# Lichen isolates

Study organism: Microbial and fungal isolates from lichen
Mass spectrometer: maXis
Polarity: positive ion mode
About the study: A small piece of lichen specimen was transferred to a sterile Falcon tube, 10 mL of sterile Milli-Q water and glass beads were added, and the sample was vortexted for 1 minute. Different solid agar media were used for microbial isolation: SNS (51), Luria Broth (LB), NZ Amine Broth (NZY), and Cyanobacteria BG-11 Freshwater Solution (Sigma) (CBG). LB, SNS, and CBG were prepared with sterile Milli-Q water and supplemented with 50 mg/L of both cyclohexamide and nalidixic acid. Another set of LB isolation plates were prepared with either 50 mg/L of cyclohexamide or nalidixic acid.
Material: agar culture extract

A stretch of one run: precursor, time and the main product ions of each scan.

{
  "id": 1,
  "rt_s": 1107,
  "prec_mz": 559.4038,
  "masses": [557.4384,557.3500,557.0916,556.2967,549.4451,545.7144,543.6752,541.4385,535.0450,505.3677,488.3231,481.9926,478.1853,474.8398,420.8524,388.7853,385.1792,379.2645,368.3168,367.1832,351.9402,345.1660,344.0982,340.3315,279.1668,177.1112,162.9081,111.1123],
  "heights": [59,39,100,15,16,22,16,19,15,19,19,18,18,19,18,18,15,21,18,15,16,17,18,18,17,20,18,17]
}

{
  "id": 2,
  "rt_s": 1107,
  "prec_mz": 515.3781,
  "masses": [513.4146,513.3095,504.4688,504.0889,477.3543,452.3298,415.0382,403.2459,401.2459,401.2021,349.2308,341.0148,327.1619,326.9712,313.0255,299.0574,281.0569,246.0483,239.0972,174.0335,165.1028,158.9641,150.8833,149.0427,147.0653,143.8575,139.1085,135.1232],
  "heights": [51,27,20,19,20,17,33,17,18,17,20,18,20,20,17,65,100,22,22,20,17,16,24,25,37,18,18,18]
}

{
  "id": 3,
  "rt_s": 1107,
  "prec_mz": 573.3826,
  "masses": [571.4649,571.4310,570.8687,570.5264,570.3576,570.3295,569.5284,569.2957,568.9918,561.8972,515.3706,506.2496,501.4112,462.3623,418.3368,371.2103,297.1255,282.2815,173.0869,144.0797,129.0954,120.0879,77.0496],
  "heights": [100,57,65,60,70,100,78,60,68,76,71,56,57,63,73,87,60,78,81,67,59,87,75]
}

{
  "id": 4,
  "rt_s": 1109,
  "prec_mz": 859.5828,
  "masses": [857.4656,856.7470,855.5609,812.7995,712.4753,641.1057,597.4552,545.3567,459.2947,443.2939,442.2959,441.2956,434.8416,397.2373,384.3126,380.3003,337.1044,315.1527,311.2569,304.9612,265.9483,265.2347,265.1018,226.9551,214.9677,210.9941,158.9642,121.0211],
  "heights": [10,8,8,9,8,8,8,8,10,15,37,100,8,11,11,9,9,9,10,8,10,9,10,9,8,10,9,9]
}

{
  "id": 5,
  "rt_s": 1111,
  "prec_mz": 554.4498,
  "masses": [551.6516,551.3546,544.2875,543.3128,537.4254,466.5055,459.4648,430.1224,383.2126,381.1504,369.2913,362.8175,327.2044,313.2824,311.1687,302.3077,278.2627,273.0982,267.2513,236.9915,226.1759,216.9310,200.0604,177.1118,175.0378,133.0878,127.1398,109.0968],
  "heights": [43,43,49,48,100,56,68,40,39,51,39,53,42,45,39,42,47,41,42,41,38,43,45,58,50,44,45,52]
}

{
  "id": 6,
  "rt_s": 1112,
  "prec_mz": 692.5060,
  "masses": [690.7114,690.5155,690.1485,689.4554,688.4728,671.3188,657.4568,645.4828,571.2640,553.5213,552.5046,551.5038,549.4937,548.4656,385.2359,327.2919,312.2938,304.9669,293.2070,235.1387,217.1064,213.8836,189.1634,129.9882,129.8293,111.1124,107.9671,95.0847],
  "heights": [9,14,11,17,12,9,9,10,9,30,53,100,13,17,18,20,9,9,9,10,9,9,9,9,10,9,9,10]
}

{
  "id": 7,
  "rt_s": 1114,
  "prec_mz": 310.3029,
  "masses": [269.3035,268.2999,268.2635,258.3266,258.2530,254.2414,240.2388,226.2178,221.0948,220.1399,216.8682,204.9174,199.2192,192.9982,184.2188,182.9190,182.0693,170.1479,156.1414,142.1537,142.1215,128.1425,116.9760,102.0562,85.8961,84.9120,80.0624,67.0861],
  "heights": [11,100,9,7,8,7,11,11,7,7,10,10,8,7,7,7,8,8,8,13,14,8,9,7,8,9,11,7]
}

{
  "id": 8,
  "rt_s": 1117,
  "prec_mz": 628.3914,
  "masses": [625.9374,625.6355,625.5822,625.3250,624.6310,556.1052,546.4783,545.1065,541.0984,520.3694,455.3114,391.9124,385.2932,383.3135,359.3993,359.2484,344.7675,339.2861,339.1435,317.2697,301.1261,273.1870,265.7021,233.1684,217.0948,173.1527,122.1054,95.0471],
  "heights": [99,100,49,53,69,69,61,49,55,47,59,55,47,49,51,59,56,46,57,51,53,55,51,47,69,56,55,60]
}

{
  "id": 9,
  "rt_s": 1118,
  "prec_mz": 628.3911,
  "masses": [626.3845,624.6493,624.5958,590.3832,570.1889,569.6757,568.3131,564.4147,557.1843,506.3347,497.3592,383.3026,341.3478,340.3593,339.2859,339.1319,331.2282,311.2778,291.2333,282.9507,277.2148,276.1785,265.9612,244.1662,217.0006,212.2043,201.0527,173.0824],
  "heights": [28,31,32,27,30,31,30,28,27,38,30,49,36,100,38,29,41,36,34,33,27,36,33,37,45,27,30,30]
}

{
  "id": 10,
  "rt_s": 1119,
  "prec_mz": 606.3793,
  "masses": [604.4810,604.4285,604.3970,603.9194,603.4059,563.7949,550.4388,547.3937,537.4182,500.3958,497.3853,485.3188,455.2762,373.1452,363.2422,325.2743,311.2600,301.1373,291.1888,281.0520,233.1707,207.0974,185.1766,173.0779,172.9820,150.1313,148.9775,99.9341],
  "heights": [23,45,31,29,77,28,24,22,22,38,24,29,43,27,22,25,31,35,24,30,28,29,25,100,22,29,27,24]
}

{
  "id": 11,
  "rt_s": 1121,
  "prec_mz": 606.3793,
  "masses": [604.4115,604.2117,603.9432,603.4055,595.9037,594.9615,591.1613,587.4698,585.3972,577.5117,571.0677,568.9863,565.4690,525.3194,501.8028,499.3803,483.2863,455.6966,455.2682,423.7273,380.9948,354.3560,339.1571,300.7350,247.8746,174.0779,173.0774,129.9810],
  "heights": [52,23,23,58,25,25,27,28,26,28,27,23,26,34,28,41,28,26,27,24,28,23,27,28,26,40,100,22]
}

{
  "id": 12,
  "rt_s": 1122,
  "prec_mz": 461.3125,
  "masses": [459.3233,459.2688,418.9912,405.2816,395.8051,392.2927,390.9220,386.1434,383.7613,372.7062,369.3325,368.8965,363.2490,332.2785,309.2854,303.2455,302.1236,264.3334,263.2827,217.8981,217.1099,199.0954,197.9792,181.9429,179.0097,149.0890,132.9842,91.8699],
  "heights": [93,53,57,49,59,51,49,49,54,73,64,73,100,54,64,67,56,65,52,53,56,48,63,53,56,52,48,59]
}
